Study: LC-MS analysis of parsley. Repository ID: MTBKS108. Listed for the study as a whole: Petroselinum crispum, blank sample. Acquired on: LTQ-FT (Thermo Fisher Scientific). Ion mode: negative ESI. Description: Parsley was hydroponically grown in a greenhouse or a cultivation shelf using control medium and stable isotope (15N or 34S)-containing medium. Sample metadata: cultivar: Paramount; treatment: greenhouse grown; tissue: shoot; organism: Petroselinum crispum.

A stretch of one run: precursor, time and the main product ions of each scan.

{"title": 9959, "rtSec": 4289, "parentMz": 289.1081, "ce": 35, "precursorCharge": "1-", "mass": [200.0660,201.1625,202.0571,217.2444,218.1075,228.1866,245.1348,246.1006,271.1412,272.2509], "int": [1412,3303,7378,3315,6621,2520,4214,10000,8555,3110]}

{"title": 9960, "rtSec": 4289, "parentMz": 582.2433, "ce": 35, "mass": [493.2548,494.4066,537.2646,538.3176], "int": [3706,4514,8315,10000]}

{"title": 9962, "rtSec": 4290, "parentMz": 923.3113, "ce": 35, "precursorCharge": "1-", "mass": [549.4348,551.0957,567.1439,727.3265,729.2084,747.2094,781.1884,875.1555,887.2418,905.3574], "int": [788,681,1700,5020,2450,4749,2319,5708,998,10000]}

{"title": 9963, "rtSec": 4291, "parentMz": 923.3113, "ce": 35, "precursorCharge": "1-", "mass": [568.2724,727.2688,728.2131,730.0118,747.2570,748.2861,782.1378,876.1779,905.6940,906.3037], "int": [872,997,3254,1882,935,4338,1665,5684,1378,10000]}

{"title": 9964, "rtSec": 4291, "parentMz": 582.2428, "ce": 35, "mass": [493.4302,494.3143,537.4737,538.2802], "int": [1382,3816,4033,10000]}

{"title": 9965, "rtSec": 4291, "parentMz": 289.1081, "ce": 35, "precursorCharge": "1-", "mass": [201.1069,202.0799,217.0657,218.1884,227.1316,228.1783,245.0785,246.1927,271.2099,272.1970], "int": [3281,7695,3472,7373,1390,2827,4004,10000,6743,2664]}

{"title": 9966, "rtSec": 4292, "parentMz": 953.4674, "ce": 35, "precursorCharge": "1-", "mass": [326.2820,562.2674,795.5610,821.9384,822.5930,848.3712,866.3046,892.4427,909.3000,935.2288], "int": [589,1873,636,2131,9653,507,6450,501,10000,1548]}

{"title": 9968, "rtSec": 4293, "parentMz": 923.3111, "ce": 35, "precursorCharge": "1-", "mass": [551.2297,567.2079,727.1752,729.2339,747.2244,781.2086,875.2869,887.3473,904.6412,905.2830], "int": [815,1239,4451,2106,6240,2761,5239,1199,751,10000]}

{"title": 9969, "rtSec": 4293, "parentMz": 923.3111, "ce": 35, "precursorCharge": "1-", "mass": [567.3336,568.3120,727.2607,728.2305,730.2147,747.3171,748.2930,782.3451,876.3149,906.2513], "int": [551,1378,1230,3909,762,1324,2571,1038,4844,10000]}

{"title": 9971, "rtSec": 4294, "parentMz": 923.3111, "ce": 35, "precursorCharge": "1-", "mass": [728.2135,729.3388,731.0112,748.3666,749.2259,783.3005,877.2156,881.3482,889.3217,907.2292], "int": [1272,3560,1333,2395,1838,2059,4900,1136,728,10000]}

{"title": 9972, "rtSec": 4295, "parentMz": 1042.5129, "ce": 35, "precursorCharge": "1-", "mass": [305.9810,562.7811,891.4993,951.9484,971.4558,979.1283,980.4172,998.2014,1012.1810,1024.3176], "int": [10000,1315,803,1157,878,1902,2140,1236,2408,9248]}

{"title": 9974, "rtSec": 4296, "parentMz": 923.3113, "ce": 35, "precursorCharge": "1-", "mass": [567.3507,568.2695,727.1502,728.2018,730.1439,747.4435,748.3566,782.2923,876.2164,906.1962], "int": [685,811,959,4189,1663,1171,2532,1980,4351,10000]}

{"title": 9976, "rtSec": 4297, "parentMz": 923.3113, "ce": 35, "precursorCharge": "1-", "mass": [727.0922,728.1091,729.2680,731.2468,748.3261,749.1705,782.9997,877.1415,881.4384,907.2374], "int": [995,2167,5200,1552,983,2664,1709,5249,1292,10000]}

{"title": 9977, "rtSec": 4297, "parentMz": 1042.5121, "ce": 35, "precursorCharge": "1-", "mass": [305.9414,543.8153,657.3682,736.8492,974.1624,978.8325,980.6157,998.7203,1010.4075,1024.3362], "int": [10000,538,417,1182,878,1061,1749,847,580,577]}

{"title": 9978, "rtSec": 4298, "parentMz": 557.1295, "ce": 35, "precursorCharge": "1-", "mass": [513.2111], "int": [10000]}

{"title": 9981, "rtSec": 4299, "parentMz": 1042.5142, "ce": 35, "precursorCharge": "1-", "mass": [306.0121,711.7147,777.7484,979.7102,980.6306,981.5883,996.1029,998.8325,1024.0271,1024.8047], "int": [10000,730,740,2015,2986,1036,948,1102,7788,1164]}

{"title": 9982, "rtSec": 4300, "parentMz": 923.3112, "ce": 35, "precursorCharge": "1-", "mass": [568.2139,726.8998,728.1426,729.2148,748.3759,749.2269,783.2562,877.2661,889.3471,907.1783], "int": [1283,1205,1638,5073,2465,3083,1683,5117,1338,10000]}

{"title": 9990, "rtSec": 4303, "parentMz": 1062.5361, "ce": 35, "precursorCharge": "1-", "mass": [306.2670,307.3464,669.1995,968.1249,990.3140,1000.5054,1015.9294,1026.4595,1032.0311,1044.2626], "int": [5396,3984,1783,3433,2286,2141,1755,4104,2301,10000]}

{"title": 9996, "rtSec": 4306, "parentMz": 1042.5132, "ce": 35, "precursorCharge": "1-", "mass": [306.0607,349.0820,666.6365,668.2319,799.3167,883.5405,953.3676,981.5990,1012.9341,1025.4159], "int": [10000,1271,1398,1692,2234,1547,1653,4800,3530,8608]}

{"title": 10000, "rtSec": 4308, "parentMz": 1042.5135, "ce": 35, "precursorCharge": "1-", "mass": [306.1316,485.4541,511.1359,747.1649,775.2258,914.6915,960.0637,984.0977,1025.2432,1029.1160], "int": [10000,866,1181,840,724,1134,498,840,2805,458]}

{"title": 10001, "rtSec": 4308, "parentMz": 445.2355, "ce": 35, "mass": [277.2213,381.1432], "int": [10000,782]}

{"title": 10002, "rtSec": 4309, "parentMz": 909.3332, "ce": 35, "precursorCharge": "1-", "mass": [712.4399,713.3983,727.2510,733.4025,767.2910,861.3484,873.4644,891.2622], "int": [831,2922,693,1663,2622,10000,416,9058]}

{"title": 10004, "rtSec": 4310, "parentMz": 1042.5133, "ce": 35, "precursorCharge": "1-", "mass": [306.2064,307.0615,673.0458,704.3427,717.8567,881.3506,885.7660,981.4753,1017.2484,1025.5037], "int": [10000,1133,1495,1418,942,906,1443,1266,1648,2871]}

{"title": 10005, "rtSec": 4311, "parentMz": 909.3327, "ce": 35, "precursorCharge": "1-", "mass": [699.2602,711.5408,712.4258,713.2413,727.3087,733.2125,767.3110,861.3757,873.4200,891.2875], "int": [967,873,1863,5757,1598,1198,3386,9775,1187,10000]}

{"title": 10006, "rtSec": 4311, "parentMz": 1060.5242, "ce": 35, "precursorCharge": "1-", "mass": [299.0144,509.1790,683.7253,954.0973,998.3047,999.6685,1013.9786,1030.8910,1038.6372,1042.4236], "int": [1361,2676,1201,2389,5493,1512,10000,1181,2661,3130]}

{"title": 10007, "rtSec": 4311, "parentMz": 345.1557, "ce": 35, "mass": [161.0325,183.1553,211.0142,273.1632,281.0190,285.2067,299.2529,301.0981,309.2260,327.2333], "int": [4832,10000,525,519,1907,692,1064,3770,1516,6567]}

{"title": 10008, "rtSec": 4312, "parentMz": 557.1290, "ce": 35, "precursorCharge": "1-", "mass": [495.5947,513.1616], "int": [620,10000]}

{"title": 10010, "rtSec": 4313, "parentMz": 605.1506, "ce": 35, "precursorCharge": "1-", "mass": [269.0932,473.2650,545.1763,563.1555], "int": [10000,2849,3455,6880]}

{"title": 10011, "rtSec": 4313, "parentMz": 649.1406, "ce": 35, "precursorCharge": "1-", "mass": [604.6763,605.3265], "int": [1764,10000]}

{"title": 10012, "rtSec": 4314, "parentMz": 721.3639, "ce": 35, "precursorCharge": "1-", "mass": [397.1013,674.6387,675.3120], "int": [1842,1910,10000]}

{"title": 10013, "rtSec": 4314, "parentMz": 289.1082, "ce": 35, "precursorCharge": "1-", "mass": [189.1461,199.1221,201.1631,217.1510,227.2101,245.1832,271.0745], "int": [581,918,7632,8203,2328,10000,525]}

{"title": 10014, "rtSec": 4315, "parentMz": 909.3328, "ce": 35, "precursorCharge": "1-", "mass": [699.2139,712.0952,713.2857,727.2879,733.1250,767.2711,861.1812,873.3328,891.2421], "int": [454,1505,7876,3208,1835,3462,8975,1937,10000]}

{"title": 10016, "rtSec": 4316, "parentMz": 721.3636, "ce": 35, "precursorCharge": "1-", "mass": [397.2451,674.6091,675.2651], "int": [1913,1030,10000]}

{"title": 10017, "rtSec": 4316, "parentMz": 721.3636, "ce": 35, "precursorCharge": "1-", "mass": [397.7729,398.4655,415.2961,675.0245,676.1592], "int": [997,441,429,1515,10000]}

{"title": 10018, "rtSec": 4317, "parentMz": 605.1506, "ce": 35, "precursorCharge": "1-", "mass": [269.0491,311.0597,443.1271,473.1100,545.2679,563.1956], "int": [10000,469,597,3276,3137,7563]}

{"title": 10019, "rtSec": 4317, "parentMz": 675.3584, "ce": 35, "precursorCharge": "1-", "mass": [235.0968,277.2785,305.2317,397.2470,415.2538], "int": [696,476,760,10000,3748]}

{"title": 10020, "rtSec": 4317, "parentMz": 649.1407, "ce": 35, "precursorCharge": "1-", "mass": [605.2861,631.2604], "int": [10000,451]}

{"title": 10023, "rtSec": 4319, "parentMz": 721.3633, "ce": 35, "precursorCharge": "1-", "mass": [374.7089,397.0444,398.1259,586.7699,609.8171,675.4160,676.3530,678.4178,690.3111,703.5789], "int": [679,1769,2388,519,494,7871,10000,1107,450,1395]}

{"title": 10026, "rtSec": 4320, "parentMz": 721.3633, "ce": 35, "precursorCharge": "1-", "mass": [279.0939,393.2961,398.2458,398.9471,417.3289,675.0458,676.3358,677.3476,678.9393,690.7706], "int": [750,517,619,812,482,508,2642,10000,1685,513]}

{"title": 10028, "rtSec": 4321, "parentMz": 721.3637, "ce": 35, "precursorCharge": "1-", "mass": [397.2860,398.2202,416.3021,485.0758,675.1297,676.1360,679.4941,680.3249], "int": [760,790,605,410,1904,10000,522,457]}

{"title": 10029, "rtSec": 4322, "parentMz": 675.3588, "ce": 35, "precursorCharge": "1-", "mass": [235.0192,277.2943,305.1968,397.2000,415.1686], "int": [547,441,493,10000,3672]}

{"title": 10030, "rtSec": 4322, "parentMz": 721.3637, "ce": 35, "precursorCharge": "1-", "mass": [393.2584,399.2076,454.3339,649.2323,676.8077,677.4522,679.3334,703.6783,704.5679,705.3716], "int": [2112,2385,1356,1510,5786,10000,2039,1321,2903,2130]}

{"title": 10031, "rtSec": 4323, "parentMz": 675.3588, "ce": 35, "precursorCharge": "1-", "mass": [235.0859,305.1491,397.1491,398.1799,415.1273,416.2319], "int": [709,561,10000,3376,3032,1669]}

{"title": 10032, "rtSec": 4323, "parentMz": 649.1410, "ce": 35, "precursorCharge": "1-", "mass": [564.8354,605.1821,606.2639], "int": [404,10000,415]}

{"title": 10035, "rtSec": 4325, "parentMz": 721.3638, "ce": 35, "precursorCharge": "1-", "mass": [397.2438,398.1575,399.3188,415.0643,531.5257,567.0961,613.3423,677.1254,687.3431,705.5652], "int": [906,412,413,1219,593,480,431,10000,469,1300]}

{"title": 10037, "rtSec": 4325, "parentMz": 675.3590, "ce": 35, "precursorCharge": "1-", "mass": [287.2197,305.1732,306.1736,397.2621,398.1455,399.1603,415.2695,416.1149,417.2886,659.5208], "int": [971,964,776,5337,8096,10000,1836,1818,3528,649]}

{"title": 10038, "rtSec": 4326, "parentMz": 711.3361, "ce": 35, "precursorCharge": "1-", "mass": [277.2749,287.2203,305.1525,397.2325,415.2668,675.1942], "int": [447,613,455,10000,3877,3870]}

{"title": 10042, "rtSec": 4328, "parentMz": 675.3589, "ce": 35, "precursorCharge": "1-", "mass": [234.9597,278.2829,305.7509,307.0953,397.2532,398.2175,399.2548,415.2469,416.1776,417.3047], "int": [848,1327,1095,755,7310,9385,10000,2678,3716,3550]}

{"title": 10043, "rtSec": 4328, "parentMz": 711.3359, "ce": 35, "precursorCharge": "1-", "mass": [234.9463,287.0258,305.0997,397.2500,415.2646,675.3001], "int": [409,500,531,10000,3831,3921]}

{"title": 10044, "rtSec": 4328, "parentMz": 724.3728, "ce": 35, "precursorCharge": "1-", "mass": [393.2679,399.2535,416.2476,446.1015,464.1646,582.8043,664.4285,676.2383,678.1780,706.5005], "int": [943,1388,1046,2188,1517,1799,1306,1415,10000,1237]}

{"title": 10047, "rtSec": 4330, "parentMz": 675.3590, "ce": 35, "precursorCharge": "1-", "mass": [235.1192,277.0359,306.3472,397.1838,398.2402,399.2441,415.1520,416.1813,417.2811,659.2504], "int": [746,593,587,5645,10000,9824,2114,2747,3826,608]}

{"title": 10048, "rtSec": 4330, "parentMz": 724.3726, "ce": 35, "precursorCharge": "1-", "mass": [363.3940,446.2245,464.2320,624.5623,673.7639,676.6072,677.6445,678.2878,691.6744,706.2175], "int": [1075,924,3708,850,1179,1313,5137,10000,1032,2439]}

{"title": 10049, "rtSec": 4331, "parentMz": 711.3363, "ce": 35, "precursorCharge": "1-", "mass": [235.1374,287.1402,305.1720,397.2593,415.1817,675.1431], "int": [490,433,435,10000,4026,4109]}

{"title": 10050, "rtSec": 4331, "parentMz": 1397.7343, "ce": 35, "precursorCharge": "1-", "mass": [920.8475,1123.0549,1150.2145,1324.5394], "int": [4895,4192,9639,10000]}

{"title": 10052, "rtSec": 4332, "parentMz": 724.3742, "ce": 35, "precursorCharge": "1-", "mass": [393.1349,394.3497,445.9890,452.1172,464.1917,675.1478,676.2437,678.2219,703.8376,706.4576], "int": [1241,829,994,939,1753,1028,3108,10000,858,1070]}

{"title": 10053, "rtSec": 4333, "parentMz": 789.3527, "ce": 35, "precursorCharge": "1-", "mass": [232.2355,294.0121,458.3688,563.2702,605.1710,680.9608,743.1266,745.4230,752.6982,771.3798], "int": [668,624,578,453,568,6143,10000,815,849,1455]}

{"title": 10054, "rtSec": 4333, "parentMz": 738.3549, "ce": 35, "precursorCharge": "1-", "mass": [383.8723,401.4112,402.2188,473.9824,605.8865,606.5932,678.2994,694.4262,696.3437,720.8766], "int": [1171,5889,10000,912,3098,990,2729,1225,3230,1072]}

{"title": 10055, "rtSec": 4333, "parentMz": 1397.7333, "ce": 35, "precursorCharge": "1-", "mass": [509.5757,1087.2596], "int": [6724,10000]}

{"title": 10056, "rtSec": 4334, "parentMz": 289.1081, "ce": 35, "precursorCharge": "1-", "mass": [189.1443,199.0279,201.1288,212.1906,217.2186,227.1735,245.1094,270.7302,271.3358], "int": [806,703,8486,543,8545,2084,10000,752,650]}

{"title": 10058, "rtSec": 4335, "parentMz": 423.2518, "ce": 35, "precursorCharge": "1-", "mass": [255.2300], "int": [10000]}

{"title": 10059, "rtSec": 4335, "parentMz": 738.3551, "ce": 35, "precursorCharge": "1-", "mass": [282.2640,401.2289,402.1916,473.6726,588.3558,606.2825,677.6753,678.4537,696.0184,706.7354], "int": [1198,6938,10000,1127,1346,1910,1548,1879,7319,1595]}

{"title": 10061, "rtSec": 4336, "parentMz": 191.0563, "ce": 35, "mass": [85.0266,86.9666,93.0250,108.9865,111.0319,127.0194,146.9664,154.9908,171.0880,173.0572], "int": [7920,1526,5259,1906,4792,10000,936,974,3572,8101]}

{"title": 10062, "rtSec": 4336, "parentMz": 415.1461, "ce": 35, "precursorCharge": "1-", "mass": [160.9276,179.0941,235.0846,252.9952,305.0797,355.2398,357.2751,369.2684,371.0683,397.2711], "int": [1127,2700,1396,10000,1613,1631,2247,2070,3308,7495]}

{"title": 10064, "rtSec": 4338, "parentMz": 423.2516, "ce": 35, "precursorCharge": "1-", "mass": [255.1997], "int": [10000]}

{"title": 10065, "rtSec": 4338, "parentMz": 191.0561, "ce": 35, "mass": [85.0085,87.0401,92.9132,98.9089,108.9707,111.0364,126.9885,146.9747,171.0554,173.0918], "int": [8047,2209,5244,682,1597,3611,10000,1294,3323,9155]}

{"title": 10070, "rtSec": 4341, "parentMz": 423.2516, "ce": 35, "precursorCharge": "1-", "mass": [255.2341], "int": [10000]}

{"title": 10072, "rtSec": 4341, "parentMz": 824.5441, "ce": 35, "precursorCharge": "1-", "mass": [764.3787], "int": [10000]}

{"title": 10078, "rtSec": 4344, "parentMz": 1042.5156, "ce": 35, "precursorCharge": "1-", "mass": [306.0882,565.3910,694.8210,721.7665,848.2314,851.2448,878.9174,977.1886,1024.1360,1024.8650], "int": [10000,1843,533,614,1025,859,1056,1140,3423,1093]}

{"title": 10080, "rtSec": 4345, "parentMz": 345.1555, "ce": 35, "mass": [100.9657,113.0654,158.8572,161.0348,183.1229,280.9970,299.1643,301.2926,311.3852,327.2694], "int": [707,533,581,4399,10000,1718,670,3286,959,3232]}

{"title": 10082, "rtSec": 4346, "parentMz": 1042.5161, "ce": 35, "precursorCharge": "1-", "mass": [306.1583,536.1016,712.4705,862.2291,874.6267,958.1455,968.0112,980.3118,1024.4783], "int": [10000,458,843,1678,1081,738,647,3804,3992]}

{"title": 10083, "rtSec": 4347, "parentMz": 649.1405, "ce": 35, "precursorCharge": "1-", "mass": [575.6182,590.3203,604.2604,605.0723,606.2297,608.2142,628.2370,631.3806,636.0760], "int": [639,856,4495,635,10000,563,775,714,465]}

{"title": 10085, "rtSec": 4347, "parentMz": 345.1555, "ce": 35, "mass": [101.0064,125.0717,158.9922,160.9423,183.1209,281.0698,298.8577,301.1896,326.8342,328.2020], "int": [534,459,460,4624,10000,774,581,2391,3359,677]}

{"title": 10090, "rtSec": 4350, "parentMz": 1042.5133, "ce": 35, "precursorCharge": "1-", "mass": [306.2392,533.1947,704.4259,711.6400,813.5439,820.5868,980.7501,1024.0686,1027.3368], "int": [10000,414,2037,3003,715,554,1038,3530,517]}

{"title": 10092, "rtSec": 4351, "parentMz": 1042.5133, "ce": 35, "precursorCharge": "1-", "mass": [306.0168,307.1940,669.0007,871.3818,939.2417,944.2181,979.2068,981.1960,1013.2906,1025.1649], "int": [10000,1479,1177,815,1394,1197,1823,1133,956,1685]}

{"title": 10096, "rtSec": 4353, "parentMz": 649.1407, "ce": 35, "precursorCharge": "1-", "mass": [605.2106], "int": [10000]}

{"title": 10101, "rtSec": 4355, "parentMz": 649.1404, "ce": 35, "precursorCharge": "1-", "mass": [605.2623], "int": [10000]}

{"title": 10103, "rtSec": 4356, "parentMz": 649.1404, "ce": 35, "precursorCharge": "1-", "mass": [604.4861,605.1906,606.2466,608.2601], "int": [1455,598,10000,590]}

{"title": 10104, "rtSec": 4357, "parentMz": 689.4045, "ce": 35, "mass": [471.2278,581.0386,587.2173,597.9464,605.1647,642.9205,643.5835,644.9846,647.2773,659.1525], "int": [2029,10000,2883,2024,9937,6216,1578,4854,2037,3599]}

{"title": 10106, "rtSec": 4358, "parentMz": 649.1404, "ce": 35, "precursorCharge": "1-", "mass": [605.1794], "int": [10000]}

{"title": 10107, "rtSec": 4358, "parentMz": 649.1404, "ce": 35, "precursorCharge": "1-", "mass": [540.6497,603.6119,604.3823,605.3024,606.2402], "int": [507,862,1327,1091,10000]}

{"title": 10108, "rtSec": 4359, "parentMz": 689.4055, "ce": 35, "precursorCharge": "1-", "mass": [399.3041,471.0608,495.1017,580.9551,581.9865,597.3690,605.3947,643.1301,645.3069,657.1872], "int": [2223,1279,1696,10000,2152,1378,4771,3904,2603,2135]}

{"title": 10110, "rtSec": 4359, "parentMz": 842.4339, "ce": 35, "mass": [264.2910,356.3622,374.1212,512.4424,592.1442,610.2820,680.4150,758.2750,776.4317,824.4617], "int": [1158,1237,661,651,3022,10000,933,2302,2649,1287]}

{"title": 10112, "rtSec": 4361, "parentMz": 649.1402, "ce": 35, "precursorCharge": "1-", "mass": [315.3085,489.4079,591.4198,604.4210,605.2347,607.2298,630.8919,632.8424], "int": [1008,411,643,533,2502,10000,536,920]}

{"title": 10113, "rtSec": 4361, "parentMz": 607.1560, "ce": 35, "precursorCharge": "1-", "mass": [268.9976,270.0894,271.1753,444.1042,475.2178,547.2632,563.4537,564.5266,565.3181], "int": [6348,7114,5034,412,3032,3374,659,1236,10000]}

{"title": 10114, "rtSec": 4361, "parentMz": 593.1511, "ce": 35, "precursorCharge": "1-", "mass": [284.0822,299.1389], "int": [1619,10000]}

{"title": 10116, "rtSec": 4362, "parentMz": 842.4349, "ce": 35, "mass": [264.3215,323.8637,356.1214,374.1435,525.9594,592.2177,610.3491,758.4486,776.5632,810.3304], "int": [1271,658,676,1392,641,4766,10000,2566,3955,644]}

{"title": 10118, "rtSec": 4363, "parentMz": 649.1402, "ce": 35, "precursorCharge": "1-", "mass": [275.1121,519.1715,575.4478,589.0328,590.3734,604.4601,605.3143,607.3058,609.1722,630.9176], "int": [706,845,1338,969,691,2128,1039,10000,898,882]}

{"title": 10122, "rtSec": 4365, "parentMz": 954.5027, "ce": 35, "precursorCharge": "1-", "mass": [325.3253,543.2772,561.1873,823.4786,835.4597,849.4371,867.3792,910.0693,910.6787,936.4053], "int": [3738,1570,654,2234,681,6982,10000,1641,2842,7388]}

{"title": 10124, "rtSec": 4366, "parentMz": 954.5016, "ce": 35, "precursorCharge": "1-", "mass": [325.2877,543.2373,587.3271,692.3486,823.4254,849.4573,867.3757,893.3646,910.4073,936.4016], "int": [3020,1279,950,982,1438,5435,10000,858,3176,7041]}

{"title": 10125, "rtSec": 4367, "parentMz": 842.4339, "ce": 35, "mass": [264.2275,356.2735,374.2967,526.3238,592.3412,610.3673,758.3390,776.2753,814.3951,824.4949], "int": [1888,548,2209,825,2581,10000,3184,3440,553,952]}

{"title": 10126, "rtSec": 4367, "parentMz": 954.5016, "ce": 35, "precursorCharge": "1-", "mass": [325.1460,326.2524,544.1943,824.3220,850.5519,867.8652,868.5431,894.4523,911.3177,937.4519], "int": [2217,1545,1466,1208,6235,1699,8994,2205,3523,10000]}

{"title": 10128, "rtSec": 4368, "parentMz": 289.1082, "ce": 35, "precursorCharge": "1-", "mass": [199.1324,201.0765,217.2050,227.2455,245.1002,271.2446], "int": [985,8672,9175,2495,10000,1255]}

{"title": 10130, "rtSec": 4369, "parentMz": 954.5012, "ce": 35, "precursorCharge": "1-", "mass": [308.3046,325.1508,543.4056,544.1685,823.4377,849.5679,867.3896,893.3961,910.3822,936.4229], "int": [762,2991,1537,735,1410,4839,10000,737,2883,5088]}

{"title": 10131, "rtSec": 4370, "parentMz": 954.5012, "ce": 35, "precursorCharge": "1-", "mass": [325.2431,326.0871,544.3301,561.5750,824.5181,850.4773,867.8697,868.4794,911.4803,937.5037], "int": [3108,1924,1831,1691,3362,6802,2979,10000,3450,7646]}

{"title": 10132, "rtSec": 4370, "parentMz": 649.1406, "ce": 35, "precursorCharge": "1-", "mass": [315.0797,489.2304,564.1809,571.2793,591.1115,604.7154,607.2795,609.1943,636.5139,642.0170], "int": [811,880,799,1328,630,3774,10000,607,724,619]}

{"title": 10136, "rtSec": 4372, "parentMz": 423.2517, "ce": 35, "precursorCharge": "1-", "mass": [255.2671], "int": [10000]}

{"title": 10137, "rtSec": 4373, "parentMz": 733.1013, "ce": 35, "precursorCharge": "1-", "mass": [384.1271,403.2798,555.6304,620.3746,647.4193,670.3065,686.9407,689.0600,697.0881,700.4540], "int": [2249,1808,1812,2705,2678,3521,5000,10000,1906,2133]}

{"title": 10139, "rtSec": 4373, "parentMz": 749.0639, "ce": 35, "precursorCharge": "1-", "mass": [381.2858,585.5747,619.6072,702.8510,703.6154,704.5491,729.0733,730.0954,731.6375,734.1456], "int": [3337,1879,2188,3643,10000,4341,2542,2166,2012,2776]}

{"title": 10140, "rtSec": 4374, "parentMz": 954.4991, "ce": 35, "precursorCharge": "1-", "mass": [325.2155,326.2058,543.4239,544.5062,562.0901,850.4333,868.4203,911.5397,937.3633,938.6472], "int": [2888,1484,1075,2341,991,8286,10000,2634,6602,748]}

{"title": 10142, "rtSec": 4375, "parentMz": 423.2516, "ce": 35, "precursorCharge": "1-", "mass": [255.2580], "int": [10000]}

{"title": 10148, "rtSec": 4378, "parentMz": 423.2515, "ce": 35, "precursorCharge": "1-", "mass": [255.2432], "int": [10000]}

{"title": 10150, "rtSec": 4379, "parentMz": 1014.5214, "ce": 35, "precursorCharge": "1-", "mass": [306.0764,639.2712,792.4659,808.2961,862.3740,878.3470,952.5266,954.4619,996.3070,1011.5549], "int": [10000,953,463,732,484,675,3196,1476,2269,633]}

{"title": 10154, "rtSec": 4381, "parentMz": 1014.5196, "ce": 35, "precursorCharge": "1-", "mass": [306.0359,684.6699,760.5509,808.4406,862.1183,952.6316,965.3674,996.4128], "int": [10000,1021,514,925,814,1350,486,4441]}

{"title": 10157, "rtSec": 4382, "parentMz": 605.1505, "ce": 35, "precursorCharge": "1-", "mass": [269.0322,270.1530,311.9295,444.2039,473.5079,474.2326,545.5751,546.2375,563.2529,564.2479], "int": [7734,10000,454,634,1772,4375,418,3660,1516,9429]}

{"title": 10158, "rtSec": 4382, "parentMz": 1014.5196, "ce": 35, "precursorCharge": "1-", "mass": [288.1490,306.0989,689.2220,809.8599,862.5657,886.2045,896.1505,904.5724,957.8782,997.3906], "int": [3118,10000,1220,1028,2566,1680,1439,1902,4773,3904]}

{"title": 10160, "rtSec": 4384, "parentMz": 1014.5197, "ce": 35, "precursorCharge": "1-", "mass": [306.1603,468.0568,808.5997,952.5291,954.4570,970.2064,996.3412], "int": [10000,565,508,2600,488,681,3289]}

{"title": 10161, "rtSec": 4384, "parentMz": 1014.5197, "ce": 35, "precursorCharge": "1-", "mass": [288.0580,306.1388,307.0661,850.9972,886.1897,927.6539,953.4182,967.2629,979.3099,997.2054], "int": [1279,10000,2177,843,1721,1455,1315,811,721,4644]}

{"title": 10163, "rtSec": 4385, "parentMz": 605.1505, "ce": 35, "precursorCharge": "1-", "mass": [269.0937,270.1009,312.2549,444.2470,473.4659,474.1693,546.2134,562.0440,564.1482], "int": [5830,7388,459,433,798,2974,4956,521,10000]}

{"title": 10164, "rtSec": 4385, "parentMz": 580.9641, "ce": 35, "mass": [281.0657,331.1401,381.1618,493.3609,534.1725,537.3415,562.3957], "int": [660,766,682,1903,424,10000,641]}

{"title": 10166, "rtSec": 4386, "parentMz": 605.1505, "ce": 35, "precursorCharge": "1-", "mass": [269.1776,311.0471,443.2285,473.1688,545.1985,563.2025], "int": [10000,554,500,3550,3584,8369]}

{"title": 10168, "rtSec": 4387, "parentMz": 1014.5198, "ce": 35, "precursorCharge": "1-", "mass": [306.1374,307.0663,563.4525,761.3984,879.1304,884.5858,953.5895,955.3040,971.9856,997.3513], "int": [10000,3540,1135,2006,909,1173,1227,3186,3635,2249]}

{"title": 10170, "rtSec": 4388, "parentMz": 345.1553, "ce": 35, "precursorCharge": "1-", "mass": [142.9234,158.9538,161.0106,183.1605,281.1209,283.3201,300.6985,301.3095,311.2677,327.0468], "int": [1138,1243,8091,10000,1505,728,1028,1989,710,4399]}

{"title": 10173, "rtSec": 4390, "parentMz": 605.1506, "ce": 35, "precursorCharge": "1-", "mass": [269.0690,443.0981,473.2197,545.2115,563.1729], "int": [10000,524,2632,3650,6558]}

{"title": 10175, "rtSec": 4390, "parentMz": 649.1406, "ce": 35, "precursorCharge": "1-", "mass": [589.2872,604.6210,605.2568,631.2294], "int": [563,939,10000,646]}

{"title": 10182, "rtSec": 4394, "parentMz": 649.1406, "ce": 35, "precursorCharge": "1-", "mass": [588.8652,605.1976], "int": [474,10000]}

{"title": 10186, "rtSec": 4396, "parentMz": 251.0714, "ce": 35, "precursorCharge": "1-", "mass": [179.0142,195.0206,207.0535,208.0387,209.1522,222.0191,223.1665,231.1365,232.2082,232.9764], "int": [1287,1012,9598,5569,854,4400,10000,826,988,1529]}

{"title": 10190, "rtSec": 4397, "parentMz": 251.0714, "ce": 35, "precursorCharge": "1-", "mass": [149.1171,181.0387,195.1238,206.0922,207.1132,208.1474,222.2148,223.1316,224.0500,232.2352], "int": [1322,834,1009,5334,10000,5167,5370,6717,1054,1610]}

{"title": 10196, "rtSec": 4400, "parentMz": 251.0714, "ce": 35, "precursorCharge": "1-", "mass": [192.8796,206.2312,207.1557,208.0364,209.0737,222.1281,223.0822], "int": [652,6123,5041,2075,2255,3452,10000]}
